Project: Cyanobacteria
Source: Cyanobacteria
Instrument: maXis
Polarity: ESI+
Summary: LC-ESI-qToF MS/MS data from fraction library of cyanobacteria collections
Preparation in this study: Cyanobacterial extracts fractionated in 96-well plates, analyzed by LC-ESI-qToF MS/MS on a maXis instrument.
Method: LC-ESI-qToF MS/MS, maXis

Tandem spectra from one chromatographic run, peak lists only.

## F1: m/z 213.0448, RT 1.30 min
{"peak_list": {"97.9943": 27, "106.9996": 38, "116.0034": 13, "125.9852": 7, "134.9798": 5, "135.0547": 6, "137.0011": 63, "137.9992": 17, "138.9961": 5, "146.0065": 100, "147.0041": 10, "158.0134": 5, "166.0878": 5, "176.0075": 23}}

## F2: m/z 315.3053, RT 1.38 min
{"peak_list": {"128.0110": 10, "153.1636": 8, "162.9743": 63, "180.9858": 26, "230.0575": 8, "234.9940": 10, "236.0016": 9, "236.9794": 9, "240.9874": 100, "241.9890": 18, "242.9893": 10, "258.9968": 19, "262.9956": 8, "313.2049": 13}}

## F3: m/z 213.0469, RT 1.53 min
{"peak_list": {"97.9944": 16, "98.9819": 5, "106.9992": 20, "116.0029": 25, "117.0023": 6, "125.0074": 6, "134.9774": 6, "135.0541": 16, "137.0006": 100, "137.9985": 11, "146.0062": 78, "152.0674": 7, "176.0071": 35, "177.0083": 6}}

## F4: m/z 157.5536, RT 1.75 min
{"peak_list": {"97.9935": 74, "98.9908": 12, "106.9989": 100, "107.9965": 17, "113.9629": 17, "116.0048": 83, "116.9751": 13, "117.0030": 17, "125.0080": 22, "137.0014": 89, "137.9974": 15, "138.9958": 14, "146.0065": 82, "147.0027": 14}}

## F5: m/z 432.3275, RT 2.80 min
{"peak_list": {"165.0202": 92, "169.0627": 72, "241.1034": 80, "264.2528": 78, "267.2239": 75, "287.1129": 72, "298.2058": 81, "305.9696": 72, "337.1851": 72, "365.1332": 86, "368.0972": 72, "381.0824": 80, "395.0516": 72, "424.2196": 100}}

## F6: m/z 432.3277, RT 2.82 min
{"peak_list": {"133.0945": 39, "177.0827": 43, "187.0831": 41, "228.0763": 46, "234.0619": 48, "245.1085": 52, "252.9965": 40, "288.9236": 45, "294.0899": 44, "295.8259": 43, "315.1245": 43, "368.2155": 55, "370.2320": 49, "430.2025": 100}}

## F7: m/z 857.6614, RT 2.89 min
{"peak_list": {"363.4468": 9, "430.2040": 11, "431.2044": 20, "432.2172": 100, "433.2204": 43, "434.2136": 11, "446.2009": 9, "446.2325": 35, "447.1978": 10, "447.2384": 10, "448.2090": 71, "449.2124": 14, "451.1872": 9, "467.0681": 9}}

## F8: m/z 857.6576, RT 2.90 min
{"peak_list": {"414.2108": 4, "430.1985": 7, "431.2120": 10, "432.2167": 100, "433.2199": 39, "434.2158": 7, "446.2323": 24, "447.1971": 5, "447.2373": 8, "448.2128": 33, "449.2126": 7, "450.2118": 10, "855.4462": 6}}

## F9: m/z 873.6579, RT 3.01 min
{"peak_list": {"176.0725": 6, "218.1296": 7, "338.2062": 23, "355.2054": 6, "369.2236": 11, "430.2035": 6, "431.2065": 22, "432.2165": 17, "446.2298": 27, "447.2337": 15, "448.2121": 100, "449.2130": 25, "450.2146": 11, "462.2260": 10}}

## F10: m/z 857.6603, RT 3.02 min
{"peak_list": {"338.2078": 9, "430.2003": 15, "431.2086": 16, "432.2163": 100, "433.2194": 24, "434.2172": 6, "446.2347": 8, "448.2113": 34, "449.2137": 11, "450.2137": 5}}

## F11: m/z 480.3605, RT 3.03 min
{"peak_list": {"107.0456": 53, "164.9255": 59, "218.0941": 61, "224.0822": 53, "240.1772": 58, "259.1438": 69, "318.2033": 85, "320.2133": 56, "350.1982": 60, "381.0975": 53, "461.2037": 59, "462.2255": 88, "477.1801": 53, "478.2208": 100}}

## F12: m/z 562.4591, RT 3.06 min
{"peak_list": {"148.0821": 35, "172.1162": 40, "202.1225": 41, "233.0795": 40, "299.0721": 35, "390.6697": 40, "414.2615": 60, "415.2636": 100, "430.2072": 39, "445.2012": 37, "464.2392": 77, "465.2393": 40, "483.5647": 38, "517.1819": 45}}

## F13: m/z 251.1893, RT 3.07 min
{"peak_list": {"109.0650": 55, "112.0308": 51, "116.0487": 57, "152.0551": 59, "175.1497": 50, "209.0599": 60, "212.0798": 54, "219.1032": 69, "233.1008": 56, "235.1223": 51, "248.8608": 64, "249.1081": 90, "249.1455": 100, "249.1830": 66}}

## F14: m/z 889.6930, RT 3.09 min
{"peak_list": {"426.2276": 4, "430.2132": 4, "431.1909": 5, "432.2141": 8, "448.2095": 7, "462.2307": 7, "465.2303": 5, "478.2247": 13, "480.2390": 100, "481.2412": 37, "482.2396": 24, "483.2422": 4, "488.2975": 6}}

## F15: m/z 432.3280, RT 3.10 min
{"peak_list": {"114.0936": 16, "126.8902": 14, "149.9670": 13, "150.0401": 15, "154.0836": 13, "158.1073": 13, "169.1143": 17, "192.0882": 13, "206.1066": 15, "247.1342": 17, "338.2066": 18, "382.2294": 24, "413.2888": 13, "430.2010": 100}}

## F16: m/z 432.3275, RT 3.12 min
{"peak_list": {"149.0255": 31, "183.1177": 32, "193.1045": 32, "207.0996": 31, "226.9537": 32, "235.1559": 31, "256.1285": 40, "261.9804": 31, "337.2448": 37, "338.2133": 31, "354.1918": 35, "377.1498": 33, "415.7013": 34, "430.1972": 100}}

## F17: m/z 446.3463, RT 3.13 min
{"peak_list": {"167.0661": 56, "202.1178": 82, "256.1677": 51, "273.1072": 44, "285.1774": 49, "318.1150": 88, "337.2543": 47, "338.2040": 51, "368.2270": 49, "382.2326": 44, "384.2462": 52, "412.2823": 56, "430.2020": 58, "431.2115": 100}}

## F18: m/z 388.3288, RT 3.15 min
{"peak_list": {"109.0955": 46, "120.0350": 54, "163.1061": 80, "177.0561": 48, "204.0840": 47, "206.1017": 57, "269.1103": 47, "306.1991": 46, "308.9769": 59, "324.7225": 50, "342.1759": 46, "344.2734": 53, "372.1940": 100, "385.1403": 47}}

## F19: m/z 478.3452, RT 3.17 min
{"peak_list": {"188.0727": 61, "188.1076": 53, "202.1207": 55, "210.8762": 35, "219.1049": 42, "287.1605": 39, "290.1278": 41, "339.1202": 35, "362.1844": 34, "412.2454": 40, "464.2128": 69, "475.2520": 43, "476.2072": 63, "476.2437": 100}}

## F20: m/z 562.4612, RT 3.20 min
{"peak_list": {"219.1340": 31, "244.1280": 11, "370.2404": 13, "371.2482": 11, "384.2470": 16, "400.2466": 13, "414.2616": 100, "415.2622": 36, "464.2422": 67, "464.2870": 13, "465.2431": 10, "466.2337": 11, "560.1923": 13, "560.3024": 11}}

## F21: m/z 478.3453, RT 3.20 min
{"peak_list": {"192.7810": 31, "214.1510": 26, "229.0447": 29, "249.1087": 36, "269.0938": 31, "287.1602": 29, "313.2197": 43, "318.2011": 42, "335.1308": 32, "414.1285": 27, "436.2411": 28, "448.2130": 28, "455.6737": 30, "464.2092": 100}}

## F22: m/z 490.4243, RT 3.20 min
{"peak_list": {"141.9934": 55, "202.1234": 54, "258.1480": 57, "303.1928": 67, "330.1989": 54, "332.2193": 57, "342.2352": 66, "386.2263": 55, "400.2409": 55, "440.1914": 54, "448.1784": 54, "472.2231": 52, "488.2133": 100, "488.2917": 81}}

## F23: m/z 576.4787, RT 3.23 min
{"peak_list": {"199.1092": 25, "233.0918": 28, "261.1086": 26, "282.1180": 30, "344.0890": 27, "344.2367": 26, "384.2497": 48, "400.2414": 43, "428.2741": 100, "429.2694": 56, "478.2558": 55, "479.2653": 41, "480.2591": 35, "574.2964": 35}}

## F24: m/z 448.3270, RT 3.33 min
{"peak_list": {"122.0567": 17, "145.0998": 7, "203.0989": 11, "213.1632": 28, "269.1861": 55, "317.1163": 16, "366.1657": 7, "366.2421": 14, "404.1918": 7, "416.1858": 59, "417.1883": 20, "430.2223": 7, "445.2552": 7, "446.2336": 100}}

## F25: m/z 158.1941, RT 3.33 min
{"peak_list": {"97.9909": 84, "102.0936": 89, "106.9994": 100, "108.9937": 43, "113.9088": 48, "116.0037": 43, "116.9959": 38, "125.0094": 48, "137.0022": 50, "143.9778": 46, "146.0096": 57, "146.0865": 47, "153.8220": 38, "158.1935": 49}}

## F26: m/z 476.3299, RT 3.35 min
{"peak_list": {"189.1161": 73, "231.0608": 58, "256.1272": 46, "284.1613": 66, "285.1530": 60, "299.1264": 100, "347.2386": 57, "367.1966": 47, "367.3911": 45, "396.2149": 59, "400.9062": 46, "413.7159": 52, "422.2238": 48, "474.1967": 54}}

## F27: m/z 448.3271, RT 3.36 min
{"peak_list": {"121.0661": 10, "160.0608": 10, "214.1714": 11, "269.1868": 23, "273.1466": 12, "301.1505": 11, "334.1371": 12, "349.1377": 12, "366.2340": 16, "372.8572": 10, "416.1847": 24, "417.1895": 17, "446.0999": 10, "446.2317": 100}}

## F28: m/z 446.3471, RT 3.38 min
{"peak_list": {"182.1087": 29, "204.1804": 28, "211.1247": 28, "217.1195": 29, "268.1544": 28, "269.1844": 44, "308.1761": 28, "321.6602": 28, "367.1008": 28, "416.1864": 28, "416.2275": 41, "435.7007": 28, "444.1735": 100, "444.2162": 63}}

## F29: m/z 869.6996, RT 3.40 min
{"peak_list": {"349.1449": 5, "352.1032": 5, "376.8557": 6, "414.2012": 8, "415.2101": 5, "416.2234": 24, "446.2319": 100, "447.2384": 21, "448.2372": 17, "449.2224": 6, "449.2485": 7, "455.1910": 5, "555.2473": 6, "836.6307": 5}}

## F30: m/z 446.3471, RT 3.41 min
{"peak_list": {"111.0450": 42, "122.0566": 58, "140.0839": 44, "174.0950": 53, "213.1639": 75, "244.1724": 63, "255.7502": 47, "269.1831": 57, "315.1661": 45, "361.2370": 82, "416.1883": 67, "443.2648": 46, "444.2233": 100, "444.2765": 63}}

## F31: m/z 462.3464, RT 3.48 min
{"peak_list": {"162.0330": 23, "171.1387": 31, "185.1314": 23, "201.0455": 26, "211.0585": 23, "242.1364": 27, "270.1442": 47, "292.9002": 27, "368.2192": 50, "382.1473": 28, "396.6984": 29, "425.1872": 23, "460.2098": 88, "460.2448": 100}}

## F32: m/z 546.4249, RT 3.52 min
{"peak_list": {"149.0564": 13, "170.0343": 16, "202.1220": 21, "244.1315": 20, "264.1817": 12, "303.1924": 20, "398.2293": 23, "430.2011": 16, "433.0186": 14, "448.2109": 27, "450.2201": 18, "466.2195": 100, "467.2334": 17, "543.2870": 18}}

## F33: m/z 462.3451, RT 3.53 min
{"peak_list": {"165.1212": 28, "173.0888": 33, "179.1115": 29, "181.1008": 28, "193.1213": 28, "207.0683": 31, "237.1197": 34, "239.1425": 27, "251.0918": 33, "269.1693": 33, "310.1710": 27, "315.1776": 30, "329.0621": 44, "460.2159": 100}}

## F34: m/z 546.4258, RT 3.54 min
{"peak_list": {"202.1201": 11, "285.1877": 7, "303.1912": 15, "304.1920": 7, "398.2299": 37, "399.2305": 21, "430.2034": 12, "431.2029": 8, "448.2113": 35, "449.2241": 9, "464.1925": 7, "466.2237": 100, "467.2267": 16, "544.2826": 11}}

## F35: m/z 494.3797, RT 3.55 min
{"peak_list": {"107.0828": 17, "141.0681": 20, "160.0736": 16, "188.1052": 16, "202.1156": 30, "203.1161": 18, "205.1202": 22, "227.0679": 16, "251.0632": 18, "332.2120": 16, "365.0991": 17, "384.2547": 16, "400.2415": 17, "492.2343": 100}}

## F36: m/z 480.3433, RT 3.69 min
{"peak_list": {"70.0861": 27, "133.1082": 25, "202.1166": 27, "216.1415": 27, "218.1303": 26, "282.0743": 28, "287.1616": 38, "348.1183": 26, "349.1103": 26, "414.2104": 33, "415.2093": 30, "428.1544": 27, "477.2473": 36, "478.2214": 100}}

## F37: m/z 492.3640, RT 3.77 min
{"peak_list": {"188.1021": 32, "267.0877": 41, "296.1630": 18, "336.1234": 72, "364.2238": 20, "380.2115": 19, "382.2338": 21, "396.2482": 37, "444.2176": 19, "474.2275": 100, "474.2980": 30, "475.2278": 37, "476.2289": 19, "490.2624": 32}}

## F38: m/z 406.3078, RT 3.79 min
{"peak_list": {"111.0516": 27, "152.0537": 41, "208.0783": 40, "213.1624": 25, "232.0771": 60, "322.1063": 28, "339.2195": 25, "344.2560": 52, "356.1689": 59, "370.1793": 27, "388.1943": 100, "389.1938": 28, "390.2032": 39, "392.2210": 28}}

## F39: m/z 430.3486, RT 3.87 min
{"peak_list": {"120.0850": 81, "188.1082": 90, "197.0146": 82, "243.1065": 90, "290.8607": 84, "294.9095": 82, "350.9846": 89, "352.2113": 77, "364.8481": 85, "366.2464": 92, "368.2537": 82, "369.8400": 82, "415.2045": 85, "428.1827": 100}}

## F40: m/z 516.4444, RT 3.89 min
{"peak_list": {"201.1444": 17, "235.1471": 17, "245.0963": 18, "260.0809": 19, "337.1854": 22, "363.2311": 19, "379.2423": 18, "408.2468": 21, "416.2232": 44, "418.2222": 22, "437.1909": 100, "438.1984": 29, "441.2517": 28, "514.2902": 63}}

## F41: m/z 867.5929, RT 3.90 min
{"peak_list": {"297.2585": 6, "357.1062": 6, "374.2193": 6, "414.2509": 5, "424.2036": 6, "437.1944": 9, "453.1668": 100, "453.8840": 5, "454.1710": 38, "455.1660": 20, "456.1699": 9, "569.1805": 5, "703.0039": 5, "865.4578": 5}}

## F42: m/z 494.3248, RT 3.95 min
{"peak_list": {"119.0798": 42, "211.1595": 27, "217.0786": 28, "288.9326": 27, "297.0952": 34, "344.2583": 72, "345.2583": 52, "346.2400": 27, "346.2660": 29, "354.1139": 42, "430.1979": 100, "431.2056": 44, "492.2533": 43, "494.3264": 99}}

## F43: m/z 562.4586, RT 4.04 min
{"peak_list": {"135.1154": 4, "202.1209": 6, "261.1344": 5, "300.1677": 5, "317.2085": 5, "350.1057": 7, "382.2345": 6, "417.3221": 5, "478.2262": 4, "480.2393": 100, "481.2446": 20, "482.2400": 6, "483.2415": 5, "560.2979": 7}}

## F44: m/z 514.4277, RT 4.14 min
{"peak_list": {"109.1037": 14, "170.0354": 10, "174.0856": 31, "189.1077": 11, "287.1373": 58, "322.2125": 17, "366.2404": 70, "367.2422": 14, "416.2217": 100, "417.2239": 36, "418.2224": 14, "512.1946": 17}}

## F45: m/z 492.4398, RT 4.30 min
{"peak_list": {"171.1135": 5, "188.1068": 5, "202.1193": 13, "203.1196": 8, "214.1715": 9, "260.1971": 8, "312.2338": 16, "313.2401": 8, "344.2578": 100, "345.2608": 25, "346.2607": 6, "392.2249": 5, "460.2884": 17, "460.3358": 6}}

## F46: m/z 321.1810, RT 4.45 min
{"peak_list": {"162.9742": 30, "163.9761": 14, "180.9825": 24, "207.1366": 11, "240.9861": 46, "273.1883": 16, "285.1211": 100, "286.1214": 31, "287.1180": 34, "289.1812": 11, "291.1873": 12, "304.1980": 11, "305.2102": 11, "319.1849": 21}}

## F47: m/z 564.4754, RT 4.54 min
{"peak_list": {"121.0661": 7, "202.1215": 14, "246.1562": 7, "265.9956": 7, "271.1649": 11, "317.2088": 18, "318.2076": 14, "407.1946": 7, "431.1901": 8, "480.2413": 100, "481.2427": 37, "482.2439": 22, "562.2246": 10, "562.3158": 53}}

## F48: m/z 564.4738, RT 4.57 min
{"peak_list": {"202.1223": 9, "245.1178": 7, "297.0865": 7, "317.2086": 12, "318.2115": 11, "362.9213": 7, "381.0200": 8, "384.2547": 8, "416.2795": 9, "480.2376": 96, "481.2403": 39, "481.2909": 7, "482.2393": 11, "562.3156": 100}}

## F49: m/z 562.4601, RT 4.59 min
{"peak_list": {"202.1147": 7, "285.1823": 7, "293.2107": 7, "303.1906": 9, "317.2064": 9, "384.2508": 13, "448.2133": 8, "478.2221": 7, "480.2353": 100, "481.1958": 8, "481.2435": 10, "482.2388": 10, "560.2882": 9, "560.3250": 14}}

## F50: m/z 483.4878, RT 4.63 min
{"peak_list": {"105.0702": 6, "107.0559": 5, "144.0971": 5, "150.1693": 6, "165.0880": 39, "166.0918": 14, "205.1511": 14, "206.1554": 5, "253.1772": 100, "254.1812": 23, "309.1376": 6, "310.1284": 7, "331.9402": 7, "453.2220": 6}}

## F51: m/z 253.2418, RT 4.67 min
{"peak_list": {"138.1003": 10, "146.9124": 11, "161.0920": 16, "165.0880": 100, "166.0919": 13, "179.1005": 11, "179.1397": 22, "193.1182": 17, "195.0697": 10, "203.1416": 17, "205.1556": 19, "221.1513": 29, "235.2119": 10, "236.2027": 10}}

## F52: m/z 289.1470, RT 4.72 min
{"peak_list": {"68.0637": 7, "123.1218": 8, "162.9749": 11, "182.1009": 8, "199.1160": 7, "215.0986": 7, "217.1212": 8, "253.0965": 100, "254.0983": 13, "255.0912": 39, "256.0931": 10, "287.1435": 8, "287.1957": 10, "287.3134": 11}}

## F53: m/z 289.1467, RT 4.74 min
{"peak_list": {"156.0634": 5, "175.1076": 7, "182.0955": 5, "197.0172": 4, "201.0952": 5, "215.1219": 4, "217.1277": 5, "246.9436": 5, "253.0962": 100, "254.1010": 11, "255.0918": 36, "256.0945": 9, "273.0251": 5, "286.2954": 5}}

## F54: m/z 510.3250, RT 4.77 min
{"peak_list": {"148.0459": 14, "159.0823": 25, "227.1405": 16, "358.2376": 37, "366.2364": 20, "374.2111": 18, "376.2464": 27, "377.2375": 21, "380.2235": 14, "398.2291": 100, "399.2326": 26, "408.2116": 25, "492.1788": 25, "508.2469": 33}}

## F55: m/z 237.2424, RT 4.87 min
{"peak_list": {"96.1004": 28, "158.0583": 29, "159.0806": 30, "163.9789": 35, "178.1327": 31, "187.0558": 31, "189.1024": 29, "193.1017": 31, "196.1691": 30, "209.0830": 29, "215.0440": 29, "235.1309": 33, "235.1638": 100, "235.2088": 35}}

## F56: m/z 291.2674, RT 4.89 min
{"peak_list": {"114.9474": 26, "149.0911": 30, "160.1314": 61, "215.0664": 29, "235.1315": 33, "243.1808": 26, "251.0818": 26, "253.0939": 100, "254.1029": 38, "255.0933": 64, "271.1542": 29, "273.2116": 54, "275.1186": 26, "289.0675": 57}}

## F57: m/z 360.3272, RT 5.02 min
{"peak_list": {"123.0312": 49, "144.0780": 49, "152.0489": 67, "167.0659": 80, "180.0790": 49, "181.0871": 100, "182.1248": 46, "187.0556": 48, "197.1036": 55, "210.1342": 47, "211.0640": 46, "244.0439": 49, "255.0953": 47, "328.2085": 88}}

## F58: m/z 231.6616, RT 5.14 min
{"peak_list": {"100.0730": 35, "128.9516": 43, "130.0793": 35, "136.0628": 52, "151.0401": 42, "181.0578": 36, "182.0562": 77, "185.1719": 46, "187.1238": 36, "198.9742": 60, "206.0614": 38, "213.0983": 36, "219.0649": 38, "229.0763": 100}}

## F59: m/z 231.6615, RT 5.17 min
{"peak_list": {"114.9111": 55, "129.0668": 63, "131.0843": 100, "138.0234": 83, "141.0631": 56, "147.1151": 66, "156.0310": 74, "162.9688": 64, "185.0648": 56, "204.7724": 61, "216.0900": 59, "218.0941": 61, "225.0942": 61, "229.0709": 88}}

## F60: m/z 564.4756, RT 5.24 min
{"peak_list": {"127.0069": 32, "188.1086": 37, "226.9513": 52, "251.0945": 41, "265.1105": 34, "313.2657": 33, "317.2100": 43, "478.2221": 37, "480.1945": 60, "480.2385": 87, "481.2321": 40, "494.1230": 36, "561.3369": 59, "562.3195": 100}}

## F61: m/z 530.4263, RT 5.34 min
{"peak_list": {"187.0401": 24, "188.1062": 12, "253.0912": 19, "265.1138": 13, "303.0633": 12, "304.0988": 20, "307.7506": 12, "319.1164": 14, "366.2390": 17, "430.1950": 13, "431.2152": 12, "448.2144": 100, "449.2200": 28, "528.3004": 12}}

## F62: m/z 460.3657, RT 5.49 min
{"peak_list": {"107.0436": 62, "129.9864": 55, "163.1061": 59, "188.0477": 69, "256.1773": 55, "329.2489": 67, "343.1816": 64, "350.2431": 70, "366.2400": 79, "376.2000": 56, "378.1728": 56, "380.1623": 100, "392.9266": 56, "405.2236": 60}}

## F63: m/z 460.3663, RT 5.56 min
{"peak_list": {"188.1006": 59, "232.1324": 52, "240.1554": 51, "268.1674": 70, "282.1785": 62, "283.1762": 64, "298.2189": 61, "301.1917": 54, "325.3355": 53, "350.2457": 100, "365.9123": 51, "378.1668": 70, "381.2587": 66, "457.2548": 72}}

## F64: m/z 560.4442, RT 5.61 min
{"peak_list": {"183.0335": 11, "220.9417": 11, "229.0897": 11, "292.9304": 12, "297.1765": 10, "301.2159": 10, "322.1063": 16, "363.1922": 11, "396.2557": 14, "444.2230": 21, "460.2064": 50, "478.2231": 100, "479.2227": 34, "480.2318": 16}}

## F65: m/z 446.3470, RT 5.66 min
{"peak_list": {"125.0500": 60, "187.1164": 59, "235.1608": 100, "237.2688": 69, "251.8704": 59, "268.0796": 63, "332.8761": 65, "357.2031": 72, "371.9432": 66, "381.1827": 65, "406.2621": 60, "423.2400": 71, "443.2340": 64, "443.2759": 82}}

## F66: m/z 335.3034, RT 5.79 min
{"peak_list": {"135.0778": 25, "176.0803": 6, "185.1826": 6, "206.1270": 100, "206.1552": 6, "207.1316": 14, "223.1269": 9, "229.1350": 6, "237.1171": 6, "238.1111": 9, "247.1310": 7, "258.2755": 7, "325.1742": 7, "333.1973": 7}}

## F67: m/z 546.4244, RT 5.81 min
{"peak_list": {"202.1227": 8, "259.1443": 4, "283.1663": 8, "287.1639": 6, "301.1765": 7, "316.1917": 4, "398.2095": 5, "398.2452": 5, "446.1979": 9, "460.2158": 6, "464.2079": 100, "465.2112": 39, "466.2072": 11, "543.2947": 5}}

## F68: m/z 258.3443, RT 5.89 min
{"peak_list": {"98.1082": 11, "106.8851": 11, "125.0924": 12, "157.1091": 11, "161.1350": 16, "169.1014": 12, "185.0122": 13, "187.1211": 12, "188.0858": 13, "188.9765": 11, "189.1598": 13, "207.1728": 11, "256.2645": 24, "256.2998": 100}}

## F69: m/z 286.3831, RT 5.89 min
{"peak_list": {"145.0973": 38, "147.1200": 48, "159.0103": 38, "163.1035": 40, "181.0524": 39, "209.1405": 52, "227.1276": 68, "229.1652": 40, "233.0522": 42, "240.2235": 42, "247.0780": 41, "269.0678": 41, "281.1461": 58, "284.2921": 100}}

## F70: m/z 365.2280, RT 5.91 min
{"peak_list": {"161.1324": 52, "199.0360": 53, "203.1328": 54, "208.1030": 53, "215.1014": 49, "221.1520": 48, "265.1410": 93, "275.1332": 58, "286.3129": 79, "301.1920": 58, "319.8858": 59, "327.9538": 55, "363.2165": 100, "365.2239": 84}}

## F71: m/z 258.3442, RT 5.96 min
{"peak_list": {"107.9389": 21, "143.8943": 16, "170.0109": 21, "189.1694": 31, "197.9757": 21, "199.0248": 16, "208.1892": 18, "215.0810": 18, "218.2089": 16, "220.9332": 19, "236.9535": 16, "240.2760": 19, "256.2645": 41, "256.2999": 100}}

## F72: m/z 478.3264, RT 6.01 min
{"peak_list": {"215.0864": 51, "247.0932": 56, "253.1570": 39, "310.0903": 84, "311.9352": 37, "319.1490": 39, "344.2540": 100, "366.2394": 59, "366.8756": 37, "367.2494": 46, "414.2039": 90, "475.3252": 47, "475.4293": 39, "476.2224": 51}}

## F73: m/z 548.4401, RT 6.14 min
{"peak_list": {"188.1041": 5, "202.1182": 8, "258.1435": 4, "283.1658": 6, "301.1789": 15, "446.2036": 6, "464.2062": 100, "465.2092": 26, "466.2085": 13, "546.2838": 47}}

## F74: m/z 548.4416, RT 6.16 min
{"peak_list": {"202.1206": 4, "301.1761": 6, "464.2089": 100, "465.2092": 37, "466.2105": 14, "546.2861": 24}}

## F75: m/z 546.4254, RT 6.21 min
{"peak_list": {"188.1043": 4, "202.1200": 10, "301.1758": 6, "302.1713": 4, "446.1923": 5, "464.2061": 100, "465.2093": 22, "544.3046": 6}}

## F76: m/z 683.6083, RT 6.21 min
{"peak_list": {"137.0576": 78, "173.1300": 95, "202.1127": 81, "217.1572": 81, "220.9266": 76, "241.1026": 92, "244.0155": 76, "244.1368": 95, "258.1964": 100, "309.1089": 78, "343.1952": 78, "398.2481": 76, "454.2424": 76, "557.7623": 80}}

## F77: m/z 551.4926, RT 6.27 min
{"peak_list": {"162.0860": 13, "189.1159": 12, "202.1122": 12, "203.1224": 11, "219.1061": 11, "257.1206": 11, "283.1673": 12, "446.2637": 13, "454.3622": 11, "464.2060": 100, "465.2095": 52, "466.2040": 19, "548.3011": 78, "549.2992": 64}}

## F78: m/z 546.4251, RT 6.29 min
{"peak_list": {"202.1188": 8, "203.1236": 4, "283.1655": 8, "301.1761": 16, "424.2148": 5, "446.1962": 11, "464.2073": 100, "465.2122": 22, "466.2093": 4}}

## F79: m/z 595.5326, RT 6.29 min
{"peak_list": {"202.1199": 100, "226.9474": 36, "227.1303": 35, "243.1154": 43, "248.0545": 34, "261.0727": 48, "335.1160": 35, "336.1176": 41, "363.2448": 39, "382.1239": 92, "382.1778": 34, "414.2579": 38, "492.2487": 52, "573.1448": 38}}

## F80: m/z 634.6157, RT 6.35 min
{"peak_list": {"167.0379": 73, "198.0968": 80, "202.8382": 75, "257.1082": 77, "297.0455": 72, "315.1209": 75, "321.0829": 100, "321.1970": 73, "326.2160": 77, "345.2452": 87, "353.2397": 77, "371.2763": 92, "468.6951": 97, "469.7166": 87}}

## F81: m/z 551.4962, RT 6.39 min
{"peak_list": {"139.0685": 72, "142.0598": 100, "179.0685": 65, "186.0908": 79, "265.1782": 59, "271.0884": 60, "276.0281": 60, "296.0993": 73, "326.1688": 71, "373.8913": 59, "426.0651": 59, "464.2092": 91, "465.2341": 97, "548.1995": 59}}

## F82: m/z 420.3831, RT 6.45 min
{"peak_list": {"116.0637": 75, "127.0382": 73, "142.0670": 76, "149.0255": 88, "188.9218": 97, "298.9448": 75, "305.2006": 83, "316.8893": 88, "319.2171": 81, "348.7327": 100, "354.2612": 78, "401.1771": 83, "403.1762": 71, "418.3750": 78}}

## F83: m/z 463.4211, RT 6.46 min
{"peak_list": {"67.8865": 76, "112.9678": 73, "141.0869": 72, "143.0577": 88, "156.0759": 70, "171.0580": 72, "186.0919": 70, "197.0480": 63, "208.9880": 63, "229.0749": 72, "258.1012": 67, "265.1817": 100, "280.0829": 64, "337.1630": 73}}

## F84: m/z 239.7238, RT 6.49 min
{"peak_list": {"143.0821": 48, "162.9942": 57, "170.0082": 57, "180.9909": 48, "189.0996": 45, "200.2027": 42, "203.0619": 46, "204.1168": 52, "213.0809": 42, "214.1249": 59, "218.1295": 100, "227.0946": 46, "230.1301": 53, "237.1954": 48}}

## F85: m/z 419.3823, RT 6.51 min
{"peak_list": {"100.0810": 58, "127.1482": 60, "145.9398": 60, "153.1318": 60, "169.0212": 63, "171.0682": 84, "221.1136": 81, "225.1707": 61, "251.0601": 61, "293.1317": 100, "298.1781": 65, "337.2318": 73, "417.1956": 61, "417.2459": 82}}

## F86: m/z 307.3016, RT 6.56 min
{"peak_list": {"120.0916": 25, "131.0866": 35, "134.9787": 31, "147.1176": 32, "148.1233": 31, "173.1383": 31, "187.1129": 28, "191.1820": 25, "214.9088": 27, "231.0940": 35, "235.1248": 25, "300.2741": 38, "305.1580": 100, "305.3083": 27}}

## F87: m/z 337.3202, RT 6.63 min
{"peak_list": {"110.0348": 11, "157.0518": 9, "205.1552": 9, "207.0982": 100, "208.1014": 23, "235.1306": 20, "238.1311": 6, "239.1239": 10, "250.1495": 6, "251.1245": 63, "258.2787": 12, "319.2248": 7, "321.1965": 7, "335.2168": 16}}

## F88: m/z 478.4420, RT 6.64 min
{"peak_list": {"137.0581": 66, "163.0146": 74, "198.9603": 64, "203.0592": 63, "222.1890": 64, "292.1992": 58, "301.2198": 64, "366.2137": 60, "378.3333": 58, "406.1784": 65, "434.2596": 71, "435.2757": 100, "449.2806": 64, "463.2959": 58}}

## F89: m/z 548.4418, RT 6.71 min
{"peak_list": {"202.1183": 69, "258.1445": 23, "283.1689": 32, "287.1610": 43, "301.1775": 46, "398.2296": 37, "399.2307": 19, "400.2452": 24, "446.1923": 24, "447.1952": 19, "464.2050": 100, "465.2063": 22, "530.2887": 26, "546.2883": 21}}

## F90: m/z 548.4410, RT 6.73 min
{"peak_list": {"202.1181": 87, "244.1264": 32, "286.1405": 54, "287.1566": 50, "301.1759": 50, "350.1790": 49, "380.2125": 34, "399.2412": 40, "445.2318": 39, "446.2008": 45, "447.2028": 33, "464.2052": 100, "465.2064": 42, "546.2793": 79}}

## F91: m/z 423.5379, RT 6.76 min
{"peak_list": {"101.0068": 41, "140.1423": 77, "178.1248": 40, "193.0908": 41, "257.1273": 42, "288.9274": 54, "297.2307": 39, "300.1089": 40, "329.1840": 41, "349.3649": 44, "350.0049": 48, "365.2168": 39, "420.2740": 52, "421.2685": 100}}
